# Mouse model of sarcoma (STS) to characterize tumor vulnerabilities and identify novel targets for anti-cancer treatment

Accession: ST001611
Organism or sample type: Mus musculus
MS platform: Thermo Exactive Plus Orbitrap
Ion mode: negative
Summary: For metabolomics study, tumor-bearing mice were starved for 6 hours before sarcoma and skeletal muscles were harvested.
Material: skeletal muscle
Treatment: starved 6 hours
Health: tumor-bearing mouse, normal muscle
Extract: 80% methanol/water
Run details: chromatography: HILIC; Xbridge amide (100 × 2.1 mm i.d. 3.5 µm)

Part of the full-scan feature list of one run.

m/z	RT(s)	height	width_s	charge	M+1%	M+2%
178.973	512	1.1e5	27	-	-	-
227.202	512	4.1e4	29	-	-	-
347.059	512	3.1e4	25	-	-	-
173.009	512	2.0e4	6	-	-	-
423.031	512	1.9e4	22	-	-	-
236.948	512	1.9e4	24	-	-	-
131.083	512	1.7e4	24	-	-	-
131.046	512	1.7e4	23	-	-	-
118.952	512	1.4e4	22	-	-	-
307.081	512	1.3e4	19	-	-	-
229.012	512	1.2e4	24	-	-	-
172.073	512	1.2e4	25	-	-	-
212.065	512	1.0e4	20	-	-	-
199.002	512	1.0e4	24	-	-	-
122.985	512	1.0e4	15	-	-	-
312.464	512	9.6e3	20	-	-	-
324.093	512	9.4e3	21	-	-	-
138.020	512	8.9e3	21	-	-	-
185.118	512	8.9e3	23	-	-	-
479.033	512	8.6e3	11	-	-	-
392.904	512	8.3e3	21	-	-	-
172.010	512	7.8e3	19	-	-	-
244.167	513	7.9e4	8	1	12	-
296.123	513	5.9e4	9	-	-	-
216.929	513	5.8e4	25	-	-	-
221.061	513	5.5e4	9	-	-	-
246.146	513	4.8e4	8	-	-	-
746.287	513	4.0e4	7	-	-	-
153.067	513	3.5e4	12	-	-	-
372.119	513	2.8e4	7	-	-	-
178.960	513	2.4e4	23	-	-	-
420.210	513	2.3e4	5	-	-	-
369.022	513	2.2e4	23	-	-	-
271.117	513	2.0e4	8	-	-	-
171.103	513	2.0e4	26	-	-	-
521.983	513	1.9e4	22	-	-	-
136.965	513	1.9e4	21	-	-	-
264.474	513	1.8e4	23	-	-	-
238.982	513	1.5e4	22	-	-	-
218.947	513	1.5e4	22	-	-	-
441.033	513	1.4e4	18	-	-	-
301.081	513	1.1e4	5	-	-	-
331.073	513	1.0e4	15	-	-	-
275.138	513	1.0e4	5	-	-	-
173.016	513	9.2e3	17	-	-	-
482.961	513	9.0e3	18	-	-	-
234.941	513	8.4e3	21	-	-	-
220.996	515	3.7e4	26	-	-	-
194.938	515	3.1e4	25	-	-	-
331.163	515	2.9e4	8	-	-	-
530.173	515	2.1e4	5	-	-	-
844.647	515	2.1e4	7	-	-	-
909.927	515	1.6e4	6	-	-	-
272.150	515	1.4e4	16	-	-	-
152.044	515	1.2e4	21	-	-	-
217.989	515	1.1e4	21	-	-	-
175.947	515	1.1e4	22	-	-	-
110.036	515	9.9e3	23	-	-	-
527.956	515	9.4e3	21	-	-	-
508.013	515	8.9e3	21	-	-	-
252.102	516	4.6e4	7	-	-	-
302.147	516	2.7e4	7	-	-	-
198.918	516	2.6e4	21	-	-	-
373.210	516	2.3e4	6	-	-	-
120.067	516	1.6e4	7	-	-	-
844.717	516	1.4e4	6	-	-	-
909.850	516	1.3e4	7	-	-	-
844.861	516	1.2e4	6	-	-	-
402.012	516	1.0e4	22	-	-	-
174.088	516	8.8e3	21	-	-	-
250.021	516	7.9e3	20	-	-	-
605.194	518	5.2e4	9	1	28	-
242.115	518	5.2e4	10	-	-	-
260.136	518	4.8e4	8	-	-	-
288.132	518	2.3e4	10	-	-	-
172.142	518	2.2e4	29	-	-	-
227.005	518	2.1e4	25	-	-	-
152.927	518	1.7e4	21	-	-	-
196.929	518	1.6e4	20	-	-	-
414.212	518	1.6e4	7	-	-	-
910.003	518	1.3e4	7	-	-	-
766.267	518	1.2e4	6	-	-	-
706.245	518	1.2e4	6	-	-	-
362.051	518	1.2e4	20	-	-	-
305.571	518	1.1e4	21	-	-	-
909.617	518	1.1e4	9	-	-	-
241.217	518	9.5e3	21	-	-	-
282.107	518	9.4e3	10	-	-	-
261.129	518	9.1e3	14	-	-	-
398.131	519	1.8e5	7	1	16	-
317.147	519	2.1e4	12	-	-	-
101.061	519	1.7e4	29	-	-	-
160.977	519	1.4e4	20	-	-	-
482.263	519	1.4e4	7	-	-	-
159.010	519	9.2e3	19	-	-	-
270.121	519	8.3e3	9	-	-	-
232.130	520	1.0e5	9	1	11	-
503.162	520	4.3e4	7	1	22	-
587.184	520	2.1e4	7	-	-	-
185.155	520	1.6e4	26	-	-	-
433.196	520	1.1e4	6	-	-	-
260.953	520	8.1e3	13	-	-	-
725.239	522	5.4e4	6	1	25	-
763.197	522	4.4e4	7	-	-	-
545.172	522	2.2e4	7	-	-	-
687.201	522	1.8e4	6	-	-	-
167.983	522	1.8e4	25	-	-	-
747.222	522	1.4e4	6	-	-	-
141.021	522	1.2e4	24	-	-	-
240.908	522	1.1e4	19	-	-	-
301.163	522	1.1e4	7	-	-	-
198.101	522	9.2e3	23	-	-	-
168.949	522	8.7e3	17	-	-	-
226.996	522	7.9e3	17	-	-	-
273.157	523	7.2e4	7	1	13	-
238.912	523	5.0e4	19	-	-	-
176.949	523	2.7e4	20	-	-	-
161.011	523	2.3e4	23	-	-	-
145.098	523	1.8e4	24	-	-	-
336.888	523	1.4e4	17	-	-	-
171.066	523	1.3e4	24	-	-	-
272.089	523	1.2e4	13	-	-	-
145.014	523	1.2e4	21	-	-	-
206.968	523	8.6e3	20	-	-	-
166.984	525	1.7e5	30	-	-	-
132.982	525	1.1e5	25	-	-	-
447.212	525	3.5e4	10	-	-	-
114.936	525	3.2e4	26	-	-	-
448.005	525	2.4e4	24	-	-	-
155.002	525	2.3e4	29	-	-	-
180.941	525	2.1e4	13	-	-	-
256.996	525	1.9e4	23	-	-	-
240.964	525	1.9e4	20	-	-	-
116.935	525	1.7e4	25	-	-	-
194.906	525	1.5e4	10	-	-	-
274.153	525	1.5e4	7	-	-	-
283.029	525	9.7e3	21	-	-	-
216.992	525	9.7e3	20	-	-	-
309.171	525	9.0e3	23	-	-	-
178.945	526	4.5e4	23	-	-	-
155.010	526	4.2e4	12	-	-	-
200.955	526	3.3e4	19	-	-	-
181.010	526	2.8e4	24	-	-	-
188.940	526	2.1e4	16	-	-	-
252.970	526	1.8e4	23	-	-	-
210.959	526	1.6e4	20	-	-	-
198.954	526	1.6e4	19	-	-	-
274.021	526	1.1e4	17	-	-	-
196.994	526	1.1e4	21	-	-	-
174.954	526	1.0e4	16	-	-	-
192.920	526	8.9e3	18	-	-	-
148.973	526	8.1e3	17	-	-	-
260.976	526	7.8e3	19	-	-	-
176.044	528	4.0e4	23	-	-	-
134.973	528	3.2e4	24	-	-	-
116.929	528	2.4e4	23	-	-	-
224.916	528	2.3e4	16	-	-	-
156.943	528	1.8e4	19	-	-	-
158.944	528	1.4e4	19	-	-	-
168.981	528	1.4e4	24	-	-	-
201.022	528	1.3e4	12	-	-	-
204.971	528	1.3e4	13	-	-	-
228.932	528	1.2e4	10	-	-	-
182.989	528	1.2e4	19	-	-	-
194.982	528	1.1e4	17	-	-	-
240.948	528	9.5e3	10	-	-	-
222.915	528	9.0e3	12	-	-	-
206.950	528	7.8e3	13	-	-	-
234.931	528	7.7e3	14	-	-	-
172.958	529	6.7e4	23	-	-	-
236.993	529	3.5e4	25	-	-	-
154.947	529	3.4e4	23	-	-	-
767.252	529	2.5e4	7	-	-	-
244.142	529	2.1e4	7	-	-	-
218.999	529	1.1e4	24	-	-	-
276.867	529	9.4e3	10	-	-	-
239.040	529	7.7e3	7	-	-	-
159.015	531	1.4e5	27	1	12	-
203.023	531	9.3e4	32	1	8	-
176.984	531	8.7e4	25	-	-	-
827.272	531	8.4e4	6	-	-	-
204.913	531	4.9e4	4	-	-	-
130.062	531	3.7e4	26	-	-	-
202.988	531	3.2e4	25	-	-	-
232.976	531	3.0e4	19	-	-	-
117.004	531	2.2e4	24	-	-	-
126.905	531	2.2e4	14	-	-	-
214.940	531	1.7e4	23	-	-	-
143.071	531	1.6e4	25	-	-	-
156.067	531	1.4e4	25	-	-	-
113.025	531	1.3e4	16	-	-	-
248.987	531	7.8e3	19	-	-	-
150.947	532	1.1e5	5	-	-	-
192.018	532	9.6e4	5	-	-	-
134.926	532	5.8e4	5	-	-	-
246.063	532	3.3e4	5	-	-	-
219.007	532	1.7e4	25	-	-	-
376.907	533	2.8e5	5	-	-	-
196.926	533	2.3e5	6	-	-	-
232.903	533	2.1e5	6	-	-	-
160.949	533	1.9e5	5	-	-	-
328.891	533	1.6e5	5	-	-	-
116.960	533	1.5e5	5	-	-	-
376.945	533	1.4e5	7	-	-	-
236.919	533	1.2e5	4	-	-	-
296.883	533	1.2e5	5	-	-	-
463.978	533	8.1e4	11	-	-	-
196.983	533	7.2e4	5	-	-	-
237.989	533	7.2e4	12	-	-	-
314.906	533	7.1e4	5	-	-	-
127.001	533	6.4e4	17	-	-	-
384.996	533	5.9e4	5	-	-	-
216.994	533	4.8e4	5	-	-	-
272.970	533	4.5e4	5	-	-	-
461.227	533	3.4e4	7	-	-	-
224.166	533	2.9e4	7	-	-	-
323.077	533	1.9e4	4	-	-	-
150.002	533	1.1e4	29	-	-	-
352.868	535	1.9e5	5	-	-	-
450.845	535	1.8e5	6	-	-	-
295.907	535	1.8e5	6	-	-	-
332.878	535	1.6e5	22	-	-	-
474.883	535	1.6e5	5	-	-	-
337.092	535	1.4e5	6	-	-	-
280.888	535	1.4e5	5	-	-	-
378.865	535	1.3e5	5	-	-	-
628.772	535	1.2e5	4	-	-	-
476.842	535	9.6e4	6	-	-	-
466.813	535	7.6e4	5	-	-	-
290.935	535	7.1e4	5	-	-	-
394.935	535	6.3e4	4	-	-	-
159.973	535	6.2e4	6	-	-	-
550.818	535	5.6e4	5	-	-	-
298.899	535	4.5e4	5	-	-	-
196.945	535	4.3e4	6	-	-	-
221.984	535	3.7e4	6	-	-	-
264.961	535	3.7e4	9	-	-	-
296.959	535	3.0e4	5	-	-	-
143.021	535	2.9e4	23	-	-	-
650.854	536	2.7e5	19	-	-	-
394.896	536	1.8e5	21	-	-	-
670.839	536	1.7e5	23	-	-	-
564.852	536	1.6e5	20	-	-	-
492.873	536	1.5e5	20	-	-	-
296.919	536	1.2e5	6	-	-	-
292.924	536	1.2e5	8	-	-	-
390.900	536	1.1e5	20	-	-	-
214.956	536	1.1e5	24	-	-	-
156.971	536	9.4e4	17	-	-	-
396.876	536	8.9e4	5	-	-	-
396.894	536	8.4e4	10	-	-	-
564.791	536	7.7e4	6	-	-	-
728.749	536	7.4e4	5	-	-	-
576.818	536	6.7e4	6	-	-	-
662.769	536	6.5e4	5	-	-	-
524.844	536	6.4e4	6	-	-	-
373.922	536	6.2e4	7	-	-	-
574.859	536	5.5e4	6	-	-	-
228.039	536	4.9e4	6	-	-	-
187.001	536	4.9e4	7	-	-	-
322.955	536	3.7e4	9	-	-	-
840.761	537	3.2e5	17	1	20	-
157.003	537	1.7e5	15	-	-	-
672.797	537	1.6e5	19	-	-	-
940.740	537	1.6e5	16	-	-	-
574.819	537	1.5e5	8	-	-	-
430.855	537	1.4e5	21	-	-	-
715.797	537	1.3e5	14	-	-	-
756.770	537	1.3e5	15	-	-	-
866.796	537	1.1e5	14	-	-	-
722.791	537	1.1e5	17	-	-	-
626.812	537	8.4e4	16	-	-	-
672.838	537	7.6e4	16	-	-	-
453.906	537	7.4e4	19	-	-	-
652.853	537	7.2e4	10	-	-	-
708.777	537	6.8e4	7	-	-	-
770.817	537	6.6e4	3	-	-	-
657.793	537	6.2e4	6	-	-	-
778.784	537	6.1e4	9	-	-	-
872.739	537	5.8e4	10	-	-	-
843.761	537	5.3e4	9	-	-	-
242.950	537	4.8e4	12	-	-	-
512.880	537	4.1e4	7	-	-	-
156.981	538	3.6e5	13	-	-	-
608.861	538	2.7e5	14	-	-	-
704.842	538	2.6e5	14	-	-	-
156.979	538	2.2e5	7	-	-	-
903.736	538	2.1e5	13	1	88	-
854.748	538	2.0e5	15	-	-	-
902.738	538	1.5e5	11	2	59	-
804.760	538	1.2e5	15	-	-	-
510.935	538	1.1e5	17	-	-	-
770.777	538	1.0e5	16	-	-	-
772.775	538	9.3e4	14	-	-	-
707.781	538	9.1e4	7	-	-	-
820.768	538	8.3e4	10	-	-	-
813.775	538	7.9e4	10	1	72	-
856.248	538	6.6e4	12	-	-	-
496.870	538	6.6e4	10	-	-	-
760.748	538	5.4e4	8	-	-	-
765.786	538	5.3e4	14	-	-	-
878.801	538	4.8e4	8	-	-	-
510.884	539	2.9e5	17	-	-	-
624.813	539	2.0e5	16	-	-	-
340.928	539	1.9e5	16	-	-	-
853.749	539	1.6e5	14	2	62	-
737.304	539	1.5e5	9	1	58	-
863.803	539	1.3e5	7	1	80	29
786.292	539	1.3e5	13	-	-	-
736.304	539	1.2e5	14	-	-	-
412.958	539	1.0e5	22	-	-	-
755.772	539	9.8e4	15	-	-	-
964.774	539	9.4e4	7	-	-	-
804.818	539	9.2e4	12	-	-	-
870.752	539	9.2e4	10	-	-	-
785.294	539	8.7e4	7	-	-	-
884.270	539	8.7e4	10	-	-	-
953.228	539	8.2e4	7	-	-	-
494.871	539	7.8e4	14	-	-	-
932.261	539	7.7e4	5	-	-	-
902.796	539	7.2e4	10	-	-	-
858.725	539	6.4e4	17	-	-	-
942.735	539	6.0e4	11	-	-	-
852.767	539	6.0e4	6	-	-	-
464.937	539	5.5e4	6	-	-	-
913.291	539	5.4e4	8	-	-	-
757.273	539	5.1e4	14	2	138	-
862.764	539	5.1e4	9	-	-	-
920.734	539	5.1e4	8	-	-	-
608.911	539	5.0e4	10	-	-	-
926.837	539	4.2e4	5	-	-	-
950.743	539	2.7e4	6	-	-	-
630.905	540	3.5e5	12	1	25	42
690.814	540	3.5e5	15	1	19	-
983.749	540	3.5e5	10	-	-	-
787.796	540	3.4e5	13	-	-	-
735.803	540	3.1e5	13	-	-	-
240.952	540	3.0e5	19	-	-	-
885.773	540	2.9e5	13	-	-	-
552.876	540	2.8e5	19	-	-	-
932.757	540	2.7e5	8	1	65	43
944.812	540	2.7e5	9	1	28	29
730.841	540	2.4e5	10	1	22	54
961.782	540	2.0e5	7	1	63	48
592.831	540	2.0e5	20	-	-	-
855.746	540	2.0e5	12	1	48	-
952.725	540	2.0e5	11	1	96	62
833.780	540	2.0e5	13	2	51	-
802.819	540	1.5e5	13	-	-	-
826.859	540	1.5e5	9	-	-	-
931.758	540	1.4e5	10	-	-	-
160.993	540	1.4e5	10	-	-	-
835.281	540	1.4e5	8	1	61	-
706.840	540	1.3e5	11	-	-	-
862.803	540	1.3e5	9	-	-	-
933.260	540	1.2e5	8	2	142	-
951.728	540	1.2e5	10	-	-	-
665.808	540	1.0e5	12	-	-	-
714.798	540	1.0e5	14	-	-	-
258.964	540	9.8e4	14	-	-	-
900.797	540	9.6e4	9	-	-	-
982.250	540	9.6e4	9	1	72	-
687.317	540	9.2e4	8	-	-	-
954.226	540	9.1e4	8	2	135	-
960.781	540	9.1e4	7	2	62	-
112.732	540	8.8e4	13	-	-	-
966.732	540	8.3e4	13	-	-	-
962.282	540	8.2e4	7	2	155	-
844.759	540	7.8e4	17	-	-	-
806.259	540	7.6e4	6	-	-	-
981.251	540	7.6e4	6	-	-	-
682.847	540	7.5e4	10	-	-	-
158.982	540	7.0e4	9	-	-	-
814.813	540	6.7e4	6	-	-	-
863.763	540	6.1e4	6	-	-	-
104.538	540	6.1e4	6	-	-	-
924.837	540	6.1e4	8	-	-	-
667.806	540	6.0e4	14	-	-	-
968.730	540	5.6e4	11	-	-	-
554.876	540	5.5e4	15	-	-	-
978.776	540	4.9e4	8	-	-	-
452.887	540	4.9e4	13	-	-	-
934.097	540	4.4e4	6	-	-	-
745.783	540	3.5e4	17	-	-	-
109.197	540	3.1e4	7	-	-	-
708.839	540	2.4e4	6	-	-	-
892.781	540	2.1e4	6	-	-	-
834.779	542	3.3e5	9	1	73	35
526.833	542	2.9e5	19	-	-	-
912.790	542	2.1e5	8	1	64	33
728.883	542	2.0e5	13	1	14	45
411.913	542	1.9e5	20	-	-	-
938.736	542	1.7e5	16	1	25	-
911.790	542	1.4e5	7	-	-	-
828.818	542	1.2e5	11	1	22	69
990.800	542	1.1e5	7	1	57	-
892.823	542	1.1e5	9	1	50	-
904.237	542	9.8e4	13	1	69	-
746.781	542	9.5e4	9	-	-	-
688.316	542	8.9e4	9	-	-	-
